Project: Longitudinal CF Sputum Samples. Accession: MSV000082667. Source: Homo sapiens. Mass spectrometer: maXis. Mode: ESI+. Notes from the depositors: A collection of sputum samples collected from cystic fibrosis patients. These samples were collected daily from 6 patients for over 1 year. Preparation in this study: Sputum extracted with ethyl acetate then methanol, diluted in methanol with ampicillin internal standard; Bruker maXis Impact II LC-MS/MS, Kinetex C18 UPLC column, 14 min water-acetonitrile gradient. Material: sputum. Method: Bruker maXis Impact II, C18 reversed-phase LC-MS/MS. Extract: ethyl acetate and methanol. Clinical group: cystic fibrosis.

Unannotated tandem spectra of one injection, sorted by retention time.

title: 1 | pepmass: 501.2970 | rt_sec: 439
m/z|intensidad [%]
341.305|16
443.248|16
461.262|100
462.261|5
477.220|3
495.242|6

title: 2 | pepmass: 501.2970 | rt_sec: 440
m/z|intensidad [%]
311.149|3
341.303|13
361.270|4
443.255|16
444.249|6
461.262|100
462.267|10
495.235|4
495.262|3

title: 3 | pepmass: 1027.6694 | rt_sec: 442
m/z|intensidad [%]
159.083|5
287.138|7
294.183|6
358.179|5
460.259|6
487.283|12
520.744|6
524.357|17
525.366|7
546.351|100
547.357|33
549.283|6
550.389|7
552.315|5
664.451|5
685.469|5
710.466|6
721.565|5
735.465|8
743.532|6
759.316|5
768.633|6
776.121|6
782.628|5
811.582|5
967.640|5
992.521|6
1023.889|6

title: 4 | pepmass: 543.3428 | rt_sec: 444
m/z|intensidad [%]
90.060|8
104.101|27
133.080|6
136.069|5
138.049|7
146.975|10
147.988|6
169.080|5
184.078|5
208.105|6
225.119|5
235.069|6
245.158|7
303.305|5
324.178|5
341.296|10
383.221|7
416.248|5
446.502|6
487.277|100
488.272|17
504.978|7
506.369|6
522.518|12
523.143|6
523.526|12
540.531|11
543.337|6

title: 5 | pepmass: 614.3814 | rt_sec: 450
m/z|intensidad [%]
82.058|4
109.032|4
120.070|5
126.053|8
131.084|5
138.051|97
140.060|8
144.065|7
163.064|5
168.063|45
186.073|24
204.086|38
205.088|7
223.090|5
252.265|11
264.266|100
265.269|25
282.272|11
366.139|30
367.142|6
490.498|11
491.494|5
502.497|13
503.508|8
504.511|6
520.505|32
521.510|19
522.511|5

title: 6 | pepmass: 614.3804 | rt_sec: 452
m/z|intensidad [%]
126.053|16
138.051|100
139.050|9
144.063|14
153.090|6
168.063|91
184.068|6
186.072|39
204.084|53
205.085|15
220.078|8
252.272|11
256.265|7
264.270|79
265.269|17
282.277|36
294.315|8
312.325|9
366.136|20
396.153|6
473.730|8
491.505|7
502.492|31
503.495|7
504.496|9
520.505|68
521.512|37
611.241|7

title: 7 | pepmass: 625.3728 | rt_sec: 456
m/z|intensidad [%]
91.047|6
125.068|6
139.029|8
147.112|6
186.074|6
252.269|14
264.265|52
265.270|10
306.238|7
312.316|8
341.301|17
366.138|15
388.117|10
440.396|9
448.314|6
497.243|8
503.508|7
518.482|7
550.167|7
570.262|8
578.923|6
587.264|6
603.928|7
616.373|6
622.030|100
623.023|31
623.313|11
623.444|8

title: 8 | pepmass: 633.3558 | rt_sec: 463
m/z|intensidad [%]
126.053|9
165.095|9
168.062|14
186.067|6
197.076|7
225.126|8
244.951|6
279.039|7
306.247|6
315.035|6
320.167|6
321.041|8
366.134|31
378.761|9
380.249|7
393.297|7
399.793|12
492.306|10
495.452|7
506.338|7
530.737|6
542.296|12
543.308|10
546.276|6
570.178|8
589.387|6
616.168|7
633.351|100

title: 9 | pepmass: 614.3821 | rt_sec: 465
m/z|intensidad [%]
96.040|5
98.053|3
126.049|17
138.051|84
139.051|7
144.063|8
168.061|42
169.065|10
186.075|21
204.086|35
205.090|4
252.268|6
253.269|4
264.267|100
265.272|23
282.274|8
366.139|25
367.141|3
490.505|4
502.496|25
503.501|8
504.517|10
520.510|46
521.511|17

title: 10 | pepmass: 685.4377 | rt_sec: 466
m/z|intensidad [%]
184.070|100
634.359|3
685.436|23

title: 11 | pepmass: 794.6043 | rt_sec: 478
m/z|intensidad [%]
184.070|100
185.074|6
605.547|12
606.551|13
607.556|4
794.599|8

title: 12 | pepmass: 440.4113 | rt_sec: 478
m/z|intensidad [%]
102.086|18
104.098|10
119.083|6
123.034|7
128.115|8
155.009|6
167.107|6
192.993|8
209.118|5
214.952|10
240.148|8
240.233|5
266.287|6
283.261|96
300.288|20
301.286|8
340.316|100
341.323|21
358.279|5
371.067|7
390.230|6
440.417|54

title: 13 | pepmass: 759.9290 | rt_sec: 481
m/z|intensidad [%]
168.062|4
184.070|100
185.074|8
186.079|3
204.084|6
274.090|11
339.285|5
366.138|15
503.495|4
520.505|8
521.510|4
757.547|3

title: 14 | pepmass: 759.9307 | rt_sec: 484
m/z|intensidad [%]
138.052|4
168.065|5
184.071|100
185.076|6
186.076|4
204.082|15
256.082|4
264.268|3
274.090|21
292.101|6
366.139|20
367.140|4
502.495|6
520.507|11
521.516|5
575.499|3
657.236|4
756.551|6
757.564|3

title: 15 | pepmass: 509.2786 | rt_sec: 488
m/z|intensidad [%]
86.091|1
109.059|1
123.075|1
159.059|1
179.065|1
184.067|1
202.163|1
222.911|1
223.090|1
235.099|1
320.105|1
321.106|1
334.352|1
338.346|1
342.274|1
343.191|2
377.178|2
378.192|1
397.149|1
433.242|1
453.216|14
453.303|1
454.216|2
463.252|1
471.222|1
509.279|100

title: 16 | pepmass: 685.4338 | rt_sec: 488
m/z|intensidad [%]
97.070|2
124.995|2
144.071|2
155.009|3
179.141|3
184.071|40
219.018|2
255.095|2
257.105|2
264.267|3
282.296|2
283.117|2
317.205|2
333.226|2
337.264|2
402.258|2
509.301|2
510.367|2
528.283|3
608.397|3
609.400|3
626.390|2
664.462|2
665.447|2
666.477|5
682.872|2
683.456|3
685.435|100

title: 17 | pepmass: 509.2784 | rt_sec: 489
m/z|intensidad [%]
79.047|1
121.025|1
138.093|1
163.013|1
185.128|1
205.076|1
263.042|1
277.215|1
320.114|2
321.112|1
339.217|1
372.245|1
375.168|1
376.174|1
377.182|1
416.186|1
432.228|1
443.226|1
453.215|17
454.218|3
455.220|1
466.567|1
490.296|1
509.279|100

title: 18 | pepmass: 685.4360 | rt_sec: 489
m/z|intensidad [%]
95.080|3
109.088|3
137.131|3
138.049|3
175.152|5
176.112|3
179.138|4
184.069|62
191.058|3
226.116|3
251.116|4
264.265|6
322.171|4
329.154|3
339.287|3
341.304|3
342.185|3
367.207|3
429.080|3
496.290|3
501.388|4
509.279|4
525.245|3
587.483|3
609.402|4
627.351|4
665.462|11
685.433|100

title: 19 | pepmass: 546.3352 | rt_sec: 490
m/z|intensidad [%]
139.069|6
193.122|3
207.991|4
245.053|3
255.999|3
259.158|7
263.044|5
264.054|4
319.108|47
320.112|6
343.202|4
372.356|4
375.169|100
376.175|15
377.171|3
431.233|30
432.231|10
434.237|3
461.253|4
478.342|3
487.299|10
488.300|6

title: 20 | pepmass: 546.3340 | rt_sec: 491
m/z|intensidad [%]
133.074|6
184.063|6
184.081|4
209.101|4
263.100|4
264.047|10
297.153|4
302.207|5
319.109|46
320.110|13
330.311|4
334.047|4
337.121|4
337.163|6
342.024|4
372.354|5
375.170|100
375.268|6
376.173|16
376.384|4
378.397|4
405.260|4
431.234|39
432.242|5
443.247|5
481.992|4
487.293|6
507.236|4

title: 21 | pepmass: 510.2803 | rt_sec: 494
m/z|intensidad [%]
122.030|15
184.063|9
205.117|14
279.117|12
295.146|16
307.113|13
309.098|19
317.246|12
335.173|11
341.281|12
381.164|15
413.170|9
453.217|60
471.233|9
510.282|100

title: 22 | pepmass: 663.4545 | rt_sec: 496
m/z|intensidad [%]
95.079|8
104.101|10
133.081|10
162.131|7
184.070|58
231.211|8
264.269|9
332.239|8
341.307|10
343.162|7
350.147|7
384.143|7
390.299|8
406.256|7
439.199|23
440.208|19
481.389|23
490.373|9
493.280|8
495.263|100
495.329|8
496.274|27
551.332|36
552.334|33
600.392|10
607.395|49
608.395|18
663.448|18

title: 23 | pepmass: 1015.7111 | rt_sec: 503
m/z|intensidad [%]
351.170|5
353.161|3
355.215|3
605.539|5
685.433|100
686.437|24
687.442|13

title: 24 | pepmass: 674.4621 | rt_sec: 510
m/z|intensidad [%]
133.078|5
139.110|5
184.070|36
197.119|4
219.175|6
259.162|4
265.272|4
267.120|100
305.168|6
323.183|87
323.315|5
324.188|14
325.185|9
375.175|5
377.336|5
379.250|8
410.249|6
415.180|27
416.176|8
433.183|32
434.181|10
471.240|16
472.243|7
489.253|24
490.361|6
527.297|22
528.303|19
583.371|6

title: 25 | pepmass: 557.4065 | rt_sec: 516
m/z|intensidad [%]
197.079|5
198.080|4
221.135|3
235.130|4
255.122|4
285.015|4
291.141|8
309.162|4
313.135|4
355.077|4
369.211|4
381.352|4
389.332|8
397.213|3
428.262|3
509.409|3
511.466|5
523.353|4
539.396|14
540.391|6
543.415|4
553.709|3
557.407|100

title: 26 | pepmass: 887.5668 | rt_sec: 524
m/z|intensidad [%]
184.071|53
185.092|7
225.136|7
229.158|8
245.224|8
283.018|24
284.020|11
340.286|7
341.307|29
341.344|6
365.294|7
435.260|6
447.309|7
605.575|8
605.798|8
616.482|7
625.528|6
627.535|100
628.532|35
629.553|33
631.554|7
683.523|6
714.518|9
754.861|6
784.525|7
870.493|6
871.580|6
885.156|7

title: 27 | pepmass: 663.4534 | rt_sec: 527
m/z|intensidad [%]
184.071|48
185.072|18
189.121|6
203.180|8
253.003|7
310.313|7
341.299|6
360.260|10
362.269|5
439.206|40
440.211|24
441.212|5
473.366|5
495.265|100
495.316|14
496.267|21
496.341|6
497.279|17
522.508|5
551.330|61
552.329|44
553.321|7
565.435|4
607.385|49
608.395|16
610.412|8
660.512|5

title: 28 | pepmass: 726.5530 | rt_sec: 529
m/z|intensidad [%]
107.083|5
146.979|12
184.069|27
203.179|9
266.283|12
269.226|5
279.264|12
330.271|5
337.272|34
338.272|7
339.290|14
361.271|100
362.277|25
363.285|5
364.258|20
365.260|8
392.291|9
542.492|60
543.492|20
544.492|8
583.507|13
584.507|6
587.533|6
666.483|59
667.487|27
668.487|9
685.435|6
726.558|16

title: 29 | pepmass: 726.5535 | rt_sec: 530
m/z|intensidad [%]
119.085|8
121.097|6
129.049|9
146.978|19
184.072|24
203.177|11
204.180|6
245.219|5
266.276|7
269.223|8
279.268|20
307.297|5
337.273|28
338.277|10
339.287|17
361.271|100
362.276|19
363.283|13
364.258|17
392.294|6
542.486|70
543.494|37
544.492|11
583.505|7
666.480|94
667.485|24
668.485|6
726.558|17

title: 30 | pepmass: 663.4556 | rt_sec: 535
m/z|intensidad [%]
184.072|44
223.100|3
267.125|5
269.150|8
281.143|4
282.150|4
289.172|4
305.220|3
315.150|4
324.206|4
383.152|4
385.157|6
422.199|5
439.205|27
440.208|14
495.269|100
496.267|40
497.275|4
499.507|3
523.437|3
551.335|51
551.491|7
552.328|23
553.331|9
607.389|34
608.070|3
608.401|20
609.394|10

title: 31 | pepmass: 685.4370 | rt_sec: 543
m/z|intensidad [%]
117.052|3
184.071|11
309.163|2
317.247|2
369.251|2
441.215|3
482.445|2
495.268|2
496.279|3
499.272|2
551.325|2
552.339|5
553.334|7
554.339|2
594.485|2
609.401|4
610.405|4
627.425|2
665.460|3
666.463|4
679.328|2
685.436|100

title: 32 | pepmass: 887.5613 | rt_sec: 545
m/z|intensidad [%]
110.069|8
184.071|100
191.099|8
214.124|13
245.155|6
259.168|5
267.267|9
269.228|6
269.278|7
283.011|12
341.300|8
342.312|14
361.270|6
407.201|5
578.497|7
627.536|31
628.534|16
629.550|13
629.613|7
630.643|10
680.432|6
770.666|6
772.598|6
817.627|7
884.022|7
884.600|6
887.574|5

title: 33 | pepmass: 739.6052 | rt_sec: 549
m/z|intensidad [%]
146.977|3
184.071|100
185.073|4
341.305|3
381.298|19
382.295|3
535.502|3
601.513|4
681.480|11
682.491|5
683.500|12

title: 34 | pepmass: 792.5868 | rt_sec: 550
m/z|intensidad [%]
146.978|11
184.071|100
185.074|7
587.539|8
605.548|14
606.552|6
609.523|5
733.515|23
734.517|11
735.528|4
792.586|18

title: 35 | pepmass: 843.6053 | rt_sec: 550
m/z|intensidad [%]
124.992|3
146.980|4
184.071|100
185.075|4
458.213|3
638.562|3
655.586|7
661.560|3
782.513|4
783.522|8
784.525|6
785.544|6
786.561|4
787.559|4
840.572|4
840.647|5
841.591|3
841.666|3
843.606|12

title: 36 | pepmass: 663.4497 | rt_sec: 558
m/z|intensidad [%]
86.093|4
184.070|100
184.122|5
299.303|3
439.204|10
440.214|4
495.267|27
496.272|9
551.328|11
607.406|6
608.403|3
663.443|6

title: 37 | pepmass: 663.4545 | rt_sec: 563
m/z|intensidad [%]
98.063|4
124.083|7
140.044|6
184.070|100
184.197|6
341.320|6
361.329|4
439.203|10
495.263|27
496.260|11
530.375|5
551.326|18
607.396|18
663.450|9

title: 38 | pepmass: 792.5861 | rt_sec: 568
m/z|intensidad [%]
146.977|3
184.070|100
185.074|6
605.549|12
606.551|5
609.517|4
733.512|11
734.515|5
735.534|3
792.586|10

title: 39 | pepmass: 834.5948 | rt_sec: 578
m/z|intensidad [%]
146.977|4
184.071|100
185.077|5
224.233|5
236.236|37
237.242|6
254.248|8
264.266|30
265.271|4
282.273|5
462.463|7
463.464|4
474.467|20
476.484|4
492.477|83
493.480|22
494.481|5
628.541|4
649.530|5
650.530|5
651.532|9
653.604|5
773.518|7
775.494|4
816.582|20
817.592|5
832.579|12
832.644|4

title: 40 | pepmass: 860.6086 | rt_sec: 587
m/z|intensidad [%]
86.091|6
89.057|6
97.102|6
133.082|33
164.005|5
177.106|5
184.071|50
250.255|12
262.252|100
263.251|16
264.268|6
280.259|24
341.339|5
353.219|8
488.479|6
500.486|30
501.478|10
502.494|5
518.489|92
519.498|36
520.501|9
677.553|5
680.541|7
784.593|6
842.604|30
843.594|10
843.644|8
844.622|6

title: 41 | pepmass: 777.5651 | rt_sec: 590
m/z|intensidad [%]
184.070|100
185.074|14
186.074|5
361.270|11
389.307|4
773.627|6
774.626|4
777.570|10

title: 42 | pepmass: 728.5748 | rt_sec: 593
m/z|intensidad [%]
95.081|4
109.097|3
133.082|6
177.108|3
184.070|100
337.270|13
338.275|4
339.288|26
340.291|4
361.274|11
362.277|9
363.280|3
365.265|4
392.292|9
542.486|4
585.525|3
589.550|4
666.486|5
711.563|5

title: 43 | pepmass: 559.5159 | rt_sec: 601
m/z|intensidad [%]
116.965|5
177.161|5
179.102|6
460.344|5
557.443|44
559.521|100

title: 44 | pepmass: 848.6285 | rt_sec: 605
m/z|intensidad [%]
165.081|7
184.070|100
184.122|9
250.249|12
282.272|6
341.037|5
372.103|6
475.156|9
476.479|6
488.497|8
489.479|7
506.490|28
507.496|13
569.371|6
641.585|7
669.535|6
706.565|6
723.502|5
751.451|6
782.565|10
783.581|9
787.557|15
788.561|6
830.605|9
845.610|9
846.635|6

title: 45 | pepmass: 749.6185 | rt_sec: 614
m/z|intensidad [%]
184.071|100
185.075|11
203.176|3
361.275|12
605.548|13
606.556|9
746.602|5
747.605|4

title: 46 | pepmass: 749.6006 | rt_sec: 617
m/z|intensidad [%]
123.114|3
131.083|4
184.071|100
185.073|13
186.079|4
203.174|7
361.273|10
362.280|4
390.275|4
392.304|3
605.545|20
606.549|6
607.558|4
611.540|3
746.616|4
747.612|3

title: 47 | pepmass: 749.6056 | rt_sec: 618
m/z|intensidad [%]
164.005|4
184.070|100
185.072|7
361.273|12
362.276|3
389.316|4
390.278|4
605.556|15
606.557|11
746.604|3

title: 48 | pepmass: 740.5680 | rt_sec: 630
m/z|intensidad [%]
86.090|3
97.059|3
105.104|3
124.992|5
146.975|5
162.952|3
164.990|3
182.015|3
184.071|100
185.078|12
186.075|4
187.089|4
378.275|4
433.234|4
537.521|4
559.507|4
601.510|4
603.530|12
681.489|5
736.666|3
737.575|4
740.563|53

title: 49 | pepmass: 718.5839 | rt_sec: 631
m/z|intensidad [%]
184.071|100
185.076|9
264.270|6
282.278|17
283.283|7
300.290|23
301.298|4
318.300|15
319.302|5
520.512|7
538.523|52
539.525|21
540.521|6
556.538|18
557.531|7
577.515|8
578.520|3

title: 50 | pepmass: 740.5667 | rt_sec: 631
m/z|intensidad [%]
146.981|3
184.072|100
185.074|6
599.496|3
601.525|4
683.499|5
684.512|4
738.542|3
738.594|3
740.571|24

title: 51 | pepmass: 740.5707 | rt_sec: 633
m/z|intensidad [%]
107.080|9
111.078|4
146.980|4
168.064|3
175.143|5
184.071|100
185.076|13
192.177|4
197.004|3
280.171|3
307.299|5
502.316|4
537.532|7
601.526|8
726.549|4
736.517|3
736.586|3
738.542|3
740.568|19
